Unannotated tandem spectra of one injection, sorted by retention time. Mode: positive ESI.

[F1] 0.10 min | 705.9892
[644.009, 9999]
[705.979, 3137]
[602.011, 1439]
[645.014, 1439]
[454.312, 1079]
[578.906, 1007]
[645.993, 935]
[591.825, 906]
[691.008, 863]
[325.899, 849]
[520.004, 849]
[144.075, 792]
[690.006, 762]
[395.226, 748]
[638.979, 734]
[679.329, 734]
[478.015, 633]
[540.016, 633]
[597.950, 633]
[539.979, 561]
[649.339, 561]
[403.746, 532]
[622.033, 518]
[644.436, 518]
[588.059, 503]
[443.471, 475]
[643.641, 460]
[645.561, 460]
[581.992, 446]
[597.075, 446]
[662.166, 446]
[644.494, 431]
[331.940, 417]
[458.862, 403]

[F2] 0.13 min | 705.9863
[644.007, 9999]
[705.977, 3117]
[645.007, 2793]
[540.003, 1721]
[690.003, 1695]
[622.037, 1595]
[545.032, 1446]
[579.965, 1421]
[643.279, 1372]
[249.952, 1346]
[685.990, 1346]
[521.798, 1272]
[646.005, 1247]
[604.788, 1197]
[370.970, 1172]
[544.112, 1147]
[332.942, 1097]
[394.977, 1097]
[643.111, 1097]
[198.971, 1072]
[602.019, 1022]
[645.106, 1022]
[627.202, 972]
[582.024, 948]
[660.002, 948]
[688.008, 948]
[623.380, 923]
[451.918, 823]
[520.867, 823]
[628.194, 823]
[539.831, 798]
[245.935, 773]
[413.979, 773]
[686.986, 773]
[599.562, 748]
[646.345, 748]

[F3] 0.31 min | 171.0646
[171.063, 9999]
[134.059, 3296]
[112.028, 3083]
[152.069, 2264]
[121.031, 1692]
[103.022, 1383]
[135.062, 872]
[128.950, 828]
[126.038, 757]
[110.074, 687]
[133.034, 679]
[150.019, 679]
[88.018, 661]
[140.043, 608]
[116.037, 581]
[141.036, 564]
[156.031, 546]
[129.061, 529]
[153.075, 520]
[130.058, 502]
[148.049, 476]
[155.081, 476]
[157.988, 476]
[118.921, 467]
[100.954, 441]
[152.995, 441]
[114.060, 432]
[112.989, 414]
[160.046, 396]
[146.992, 388]
[125.073, 379]
[132.001, 379]
[154.021, 370]
[155.107, 361]
[130.999, 326]
[149.016, 273]

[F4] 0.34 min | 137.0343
[119.037, 9999]
[120.078, 6922]
[121.090, 3892]
[93.011, 3567]
[110.995, 3567]
[104.035, 3514]
[121.037, 3514]
[133.053, 3353]
[97.007, 3136]
[98.034, 2973]
[106.065, 2973]
[98.984, 2918]
[126.081, 2649]
[135.108, 2433]
[92.997, 2270]
[94.036, 2055]
[121.063, 1783]
[122.057, 1676]
[107.007, 1459]

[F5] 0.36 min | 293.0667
[115.051, 9999]
[273.055, 7382]
[131.000, 6835]
[245.045, 5165]
[263.054, 4174]
[189.052, 3691]
[291.066, 3142]
[237.070, 3076]
[274.056, 2636]
[177.009, 2593]
[206.051, 2439]
[195.034, 2329]
[207.053, 2285]
[189.020, 2263]
[180.990, 1889]
[197.031, 1867]
[253.050, 1802]
[271.058, 1758]
[289.068, 1714]
[200.938, 1582]
[98.976, 1494]
[176.007, 1494]
[149.012, 1472]
[190.051, 1472]
[228.061, 1472]
[181.011, 1450]
[285.044, 1450]
[99.887, 1406]
[132.028, 1406]
[255.056, 1406]
[141.945, 1384]
[183.006, 1384]
[246.050, 1384]
[179.020, 1362]
[204.025, 1362]
[235.064, 1362]

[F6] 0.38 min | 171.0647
[171.063, 9999]
[134.060, 2369]
[152.071, 2042]
[152.996, 839]
[169.050, 638]
[153.071, 622]
[124.077, 501]
[169.098, 480]
[157.018, 464]
[112.995, 454]
[115.054, 433]
[99.105, 380]
[145.037, 380]
[152.100, 369]
[160.043, 369]
[95.068, 359]
[127.088, 343]
[116.930, 338]
[98.986, 332]
[131.951, 332]
[146.964, 332]
[138.062, 327]
[134.988, 322]
[150.011, 306]
[131.976, 290]
[141.100, 274]
[154.075, 274]
[143.121, 269]
[125.082, 259]
[106.062, 253]
[155.080, 253]
[157.046, 243]
[135.060, 237]
[136.935, 232]
[143.081, 227]
[152.948, 211]

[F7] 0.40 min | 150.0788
[135.104, 9999]
[150.077, 7786]
[134.095, 3754]
[136.108, 1582]
[120.078, 1526]
[133.049, 1359]
[123.067, 1135]
[133.029, 838]
[122.094, 769]
[135.052, 670]
[108.043, 627]
[121.083, 447]
[132.006, 447]
[94.043, 434]
[122.027, 434]
[148.109, 428]
[104.047, 422]
[134.044, 416]
[119.034, 410]

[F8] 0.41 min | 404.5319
[257.099, 9999]
[175.027, 2785]
[112.988, 2420]
[258.106, 2214]
[177.009, 1734]
[396.033, 1644]
[209.010, 1621]
[127.001, 1598]
[237.037, 1598]
[271.031, 1576]
[366.940, 1529]
[168.989, 1484]
[214.052, 1461]
[291.043, 1438]
[130.999, 1416]
[239.036, 1416]
[292.028, 1416]
[233.001, 1393]
[241.093, 1393]
[189.048, 1369]
[210.998, 1369]
[331.962, 1369]
[243.991, 1346]
[268.065, 1346]
[272.019, 1346]
[291.080, 1346]
[148.058, 1324]
[171.063, 1324]
[330.991, 1324]
[187.023, 1301]
[222.944, 1301]
[315.015, 1278]
[227.079, 1256]
[247.053, 1256]
[347.077, 1256]
[248.046, 1233]

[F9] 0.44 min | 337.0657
[206.998, 9999]
[337.063, 9657]
[188.988, 8080]
[207.072, 3225]
[188.052, 1990]
[189.987, 1938]
[185.092, 1647]
[161.993, 1321]
[161.015, 1304]
[103.022, 1269]
[189.023, 1235]
[259.096, 1235]
[198.010, 1218]
[261.049, 1218]
[159.055, 1200]
[100.941, 1166]
[168.052, 1149]
[225.010, 1132]
[289.043, 1132]
[163.027, 1115]
[235.062, 1098]
[284.057, 1098]
[295.111, 1098]
[106.079, 1080]
[116.062, 1063]
[131.006, 1046]
[208.008, 1029]
[169.049, 978]
[170.052, 978]
[157.016, 961]
[225.080, 961]
[230.898, 961]
[319.044, 961]
[181.014, 944]
[229.005, 944]
[205.044, 926]

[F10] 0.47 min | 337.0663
[188.987, 9999]
[168.053, 6618]
[207.073, 6450]
[171.066, 6146]
[134.975, 3276]
[206.999, 3208]
[252.068, 2870]
[162.964, 2601]
[211.142, 2533]
[185.015, 2500]
[124.991, 2398]
[140.043, 2363]
[156.085, 2262]
[157.018, 2262]
[198.047, 2229]
[214.976, 2162]
[245.018, 2162]
[335.078, 2127]
[138.949, 2094]
[155.082, 2094]
[205.047, 2094]
[194.197, 2061]
[109.020, 2026]
[127.006, 2026]
[190.983, 2026]
[220.982, 2026]
[221.065, 2026]
[293.087, 2026]
[185.091, 1993]
[189.029, 1960]
[229.069, 1960]
[249.064, 1960]
[274.104, 1960]
[283.035, 1960]
[303.030, 1960]
[163.046, 1925]

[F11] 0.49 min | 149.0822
[135.104, 9999]
[134.096, 4265]
[136.106, 1169]
[120.081, 1030]
[106.069, 574]
[110.034, 504]
[106.021, 497]
[111.024, 497]
[149.079, 497]
[92.053, 483]
[104.015, 476]
[133.030, 469]
[91.052, 455]
[107.069, 455]
[119.070, 441]
[115.091, 420]

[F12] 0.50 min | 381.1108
[233.033, 9999]
[335.099, 5722]
[187.027, 4899]
[251.044, 3750]
[157.016, 2856]
[98.976, 2221]
[112.991, 2074]
[175.027, 2053]
[205.036, 1825]
[235.042, 1319]
[242.095, 1300]
[234.080, 1269]
[355.073, 1200]
[236.101, 1161]
[253.094, 1091]
[250.021, 1081]
[128.983, 1071]
[295.072, 1071]
[110.974, 1061]
[131.002, 1042]
[381.109, 1002]
[158.021, 982]
[234.037, 942]
[313.081, 942]
[331.218, 912]
[336.104, 883]
[172.066, 784]
[196.071, 754]
[315.086, 754]
[296.080, 744]
[337.097, 744]
[274.090, 734]
[207.069, 704]
[377.112, 704]
[195.030, 674]
[239.032, 665]

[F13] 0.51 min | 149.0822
[135.104, 9999]
[134.097, 4484]
[136.110, 972]
[120.081, 781]
[132.006, 698]
[108.079, 614]
[81.046, 471]
[117.055, 429]

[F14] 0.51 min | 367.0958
[257.044, 9999]
[365.133, 3740]
[275.053, 3501]
[231.026, 2956]
[213.047, 2890]
[155.080, 2673]
[247.081, 2629]
[233.035, 2522]
[112.031, 2304]
[357.107, 1913]
[94.019, 1848]
[230.019, 1804]
[303.068, 1717]
[167.015, 1695]
[211.050, 1609]
[250.097, 1609]
[313.093, 1609]
[317.102, 1609]
[161.130, 1565]
[223.069, 1522]
[197.056, 1500]
[229.054, 1500]
[239.032, 1500]
[154.946, 1456]
[237.029, 1456]
[189.059, 1434]
[215.066, 1434]
[242.090, 1434]
[342.244, 1434]
[181.058, 1413]
[171.065, 1391]
[240.039, 1391]
[256.084, 1369]
[319.078, 1369]
[137.070, 1348]
[147.966, 1348]

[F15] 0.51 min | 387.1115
[233.032, 9999]
[251.043, 4397]
[205.037, 2178]
[187.028, 1936]
[171.064, 1334]
[157.015, 1300]
[234.035, 1110]
[112.990, 955]
[131.001, 861]
[223.047, 757]
[127.004, 740]
[231.087, 731]
[110.975, 723]
[257.044, 723]
[128.987, 714]
[236.095, 688]
[261.079, 645]
[139.025, 576]
[177.068, 576]
[144.977, 568]
[186.031, 568]
[212.016, 568]
[112.970, 559]
[337.113, 559]
[154.078, 551]
[243.066, 551]
[254.043, 551]
[339.098, 551]
[107.975, 542]
[235.049, 542]
[340.097, 542]
[385.235, 542]
[175.026, 533]
[274.025, 533]
[98.976, 525]
[151.005, 525]

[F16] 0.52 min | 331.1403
[177.063, 9999]
[177.006, 1077]
[171.062, 961]
[178.064, 865]
[275.047, 760]
[190.070, 702]
[200.104, 692]
[268.074, 692]
[115.047, 683]
[130.022, 673]
[205.983, 663]
[130.072, 654]
[235.068, 654]
[156.972, 625]
[287.087, 615]
[161.001, 606]
[289.036, 596]
[144.960, 586]
[240.994, 586]
[175.008, 577]
[182.079, 577]
[229.045, 577]
[230.997, 577]
[261.034, 577]
[172.987, 558]
[231.046, 558]
[257.046, 558]
[205.004, 548]
[195.072, 529]
[319.083, 529]
[192.051, 519]
[203.000, 510]
[214.763, 500]
[276.097, 500]
[278.015, 500]
[315.080, 500]

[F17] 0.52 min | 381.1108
[233.032, 9999]
[187.028, 8847]
[335.098, 8461]
[205.037, 5141]
[131.002, 4838]
[171.061, 4108]
[112.992, 3523]
[251.043, 3056]
[213.020, 2712]
[185.020, 2348]
[229.025, 2186]
[336.113, 2146]
[257.044, 2044]
[235.044, 2004]
[157.014, 1943]
[331.216, 1842]
[234.085, 1781]
[355.070, 1781]
[223.048, 1660]
[313.088, 1599]
[187.065, 1498]
[126.945, 1478]
[155.082, 1457]
[110.974, 1437]
[127.006, 1437]
[140.040, 1417]
[211.014, 1396]
[361.017, 1396]
[311.099, 1377]
[333.056, 1377]
[243.066, 1335]
[253.115, 1335]
[279.224, 1335]
[359.075, 1316]
[131.914, 1295]
[147.031, 1295]

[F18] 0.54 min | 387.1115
[233.033, 9999]
[187.028, 2632]
[251.043, 2029]
[157.018, 1787]
[205.038, 1776]
[236.101, 1578]
[207.056, 1393]
[171.064, 1382]
[233.123, 1195]
[131.000, 1184]
[234.034, 1129]
[273.020, 1064]
[257.048, 976]
[167.006, 932]
[193.032, 910]
[359.075, 844]
[158.025, 811]
[313.082, 779]
[168.049, 757]
[161.985, 746]
[247.034, 746]
[347.032, 735]
[148.007, 724]
[182.052, 713]
[211.013, 713]
[282.025, 713]
[234.096, 702]
[145.020, 691]
[173.079, 680]
[231.082, 680]
[159.035, 669]
[344.010, 658]
[113.994, 647]
[209.223, 647]
[211.038, 636]
[110.973, 625]

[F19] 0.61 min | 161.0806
[130.064, 9999]
[161.079, 5871]
[143.071, 5847]
[131.068, 5473]
[132.080, 4278]
[115.053, 3880]
[145.078, 1965]
[111.055, 1790]
[106.026, 1766]
[110.065, 1741]
[142.061, 1741]
[101.951, 1717]
[148.058, 1666]
[116.035, 1642]
[99.040, 1542]
[112.024, 1542]
[141.962, 1542]
[146.053, 1517]
[117.063, 1468]
[134.069, 1443]
[118.063, 1418]
[107.028, 1393]
[125.037, 1393]
[145.841, 1368]
[95.085, 1343]
[116.054, 1319]
[120.041, 1319]
[134.986, 1319]
[148.041, 1269]
[128.948, 1219]
[135.078, 1219]
[153.062, 1219]
[133.092, 1194]
[97.991, 1169]
[159.028, 1169]
[159.060, 1169]

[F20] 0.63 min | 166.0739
[166.072, 9999]
[164.093, 6186]
[164.142, 3530]
[162.000, 2368]
[135.103, 1974]
[136.075, 1470]
[120.047, 1426]
[131.006, 1426]
[94.040, 1404]
[121.051, 1404]
[115.027, 1316]
[119.066, 1316]
[97.026, 1294]
[134.102, 1294]
[149.040, 1294]
[123.038, 1272]
[95.056, 1228]
[120.080, 1228]
[128.046, 1228]
[119.051, 1206]
[152.051, 1206]
[151.022, 1184]
[129.954, 1075]
[103.055, 1053]
[123.095, 1031]
[110.034, 1009]
[125.035, 1009]
[147.049, 987]
[148.104, 965]
[155.077, 965]
[139.121, 921]
[143.994, 921]
[147.089, 921]
[162.089, 921]
[164.020, 921]
[122.033, 855]

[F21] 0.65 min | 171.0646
[169.096, 9999]
[171.062, 3720]
[141.102, 2202]
[98.059, 1351]
[160.034, 1209]
[169.042, 1092]
[132.002, 984]
[153.073, 901]
[96.079, 626]
[112.073, 626]
[143.119, 559]
[108.980, 550]
[111.011, 550]
[134.944, 525]
[98.097, 517]
[100.994, 517]
[151.030, 517]
[124.089, 509]
[126.969, 509]
[123.984, 500]
[125.071, 500]
[128.053, 492]
[134.068, 492]
[112.955, 484]
[153.098, 484]
[155.003, 475]
[164.032, 467]
[150.013, 450]
[167.083, 442]
[127.117, 425]
[129.066, 425]
[118.918, 400]

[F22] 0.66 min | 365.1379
[267.077, 9999]
[365.134, 2356]
[362.031, 1214]
[294.134, 1171]
[203.079, 1155]
[181.019, 1141]
[234.066, 1126]
[323.227, 1096]
[268.080, 1081]
[279.078, 1067]
[214.020, 1037]
[129.034, 1008]
[197.005, 1008]
[209.018, 992]
[334.971, 963]
[176.053, 889]
[187.040, 874]
[238.028, 874]
[103.942, 859]
[287.020, 845]
[160.003, 829]
[346.109, 829]
[151.091, 815]
[197.050, 800]
[304.018, 800]
[336.083, 800]
[358.959, 800]
[243.069, 785]
[211.141, 770]
[273.113, 756]
[276.008, 756]
[247.050, 741]
[253.086, 741]
[177.054, 726]
[195.060, 726]
[271.058, 726]

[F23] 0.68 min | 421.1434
[289.070, 9999]
[271.057, 6757]
[253.047, 3398]
[283.044, 2722]
[421.140, 2605]
[254.052, 2510]
[301.055, 2490]
[268.035, 2220]
[251.098, 2124]
[255.069, 1776]
[417.123, 1603]
[158.932, 1544]
[194.983, 1409]
[225.053, 1409]
[243.063, 1409]
[378.013, 1371]
[185.001, 1332]
[375.092, 1332]
[251.051, 1235]
[313.201, 1235]
[397.472, 1235]
[225.003, 1158]
[254.113, 1158]
[256.065, 1158]
[341.195, 1158]
[201.989, 1100]
[289.151, 1081]
[326.093, 1081]
[339.085, 1081]
[389.027, 1081]
[99.973, 1062]
[205.104, 1062]
[211.095, 1062]
[250.015, 1062]
[250.932, 1062]
[267.079, 1062]

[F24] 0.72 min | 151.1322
[135.103, 9999]
[134.096, 2890]
[151.131, 2606]
[136.109, 956]
[136.031, 552]
[125.059, 524]
[149.054, 510]
[120.078, 489]
[149.110, 489]
[132.002, 446]
[115.052, 439]
[121.090, 404]

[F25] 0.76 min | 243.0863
[243.084, 9999]
[181.098, 2308]
[125.070, 863]
[186.942, 660]
[120.081, 601]
[152.961, 601]
[153.098, 582]
[154.075, 572]
[162.970, 572]
[174.987, 572]
[203.026, 572]
[129.072, 553]
[141.955, 553]
[137.980, 543]
[172.040, 543]
[222.131, 543]
[128.953, 533]
[113.994, 524]
[158.096, 524]
[172.111, 524]
[199.005, 514]
[127.046, 495]
[113.029, 485]
[183.135, 485]
[241.211, 475]
[166.079, 466]
[187.007, 456]
[161.020, 446]
[182.095, 446]
[215.101, 446]
[159.043, 436]
[182.901, 436]
[241.111, 407]
[115.040, 301]

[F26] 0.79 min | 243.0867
[243.084, 9999]
[181.098, 1573]
[162.114, 545]
[124.053, 529]
[140.958, 491]
[214.093, 475]
[237.086, 467]
[197.019, 460]
[121.041, 452]
[178.965, 452]
[189.128, 452]
[124.086, 436]
[139.998, 436]
[202.114, 436]
[202.892, 428]
[123.075, 420]
[120.078, 405]
[204.048, 405]
[125.066, 397]
[135.039, 397]
[179.208, 397]
[197.089, 397]
[216.054, 389]
[221.156, 389]
[141.067, 374]
[154.073, 374]
[183.057, 374]
[173.013, 366]
[152.914, 343]
[200.025, 343]
[172.113, 327]
[225.155, 319]
[183.114, 312]
[201.119, 312]
[188.972, 304]
[206.065, 288]

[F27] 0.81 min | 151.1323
[135.104, 9999]
[134.096, 3110]
[136.106, 2664]
[151.129, 2441]
[120.084, 1098]
[110.005, 758]
[123.099, 710]
[149.077, 671]
[128.109, 651]
[102.015, 622]
[129.023, 593]
[106.083, 564]
[142.040, 544]
[128.014, 535]
[112.012, 515]
[129.992, 515]
[132.003, 496]
[91.054, 467]
[134.946, 437]
[108.081, 428]
[123.009, 428]

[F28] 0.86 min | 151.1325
[135.103, 9999]
[134.096, 3736]
[151.130, 2296]
[136.108, 1672]
[103.016, 1243]
[120.081, 1072]
[106.063, 938]
[103.927, 661]
[110.009, 652]
[105.058, 625]
[112.005, 545]
[122.987, 527]
[138.938, 527]
[149.121, 474]
[102.952, 456]
[132.005, 447]
[134.939, 402]

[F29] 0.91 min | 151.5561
[135.104, 9999]
[134.096, 6380]
[136.108, 2633]
[120.081, 1700]
[107.092, 767]
[132.070, 767]
[132.001, 700]
[110.970, 689]
[105.960, 678]
[109.045, 667]
[124.013, 656]
[128.987, 645]
[119.040, 633]
[110.084, 600]
[123.091, 600]
[135.007, 600]
[135.175, 600]
[104.049, 589]
[141.074, 589]
[142.030, 578]
[116.928, 556]
[105.061, 544]
[133.005, 544]
[137.033, 544]
[149.123, 478]
[150.010, 467]
[146.995, 456]

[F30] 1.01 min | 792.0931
[171.062, 9999]
[644.013, 2479]
[172.065, 1594]
[645.003, 450]

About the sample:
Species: Actinomyces meyeri
Mass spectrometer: maXis
Run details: material: biofilm extract
Data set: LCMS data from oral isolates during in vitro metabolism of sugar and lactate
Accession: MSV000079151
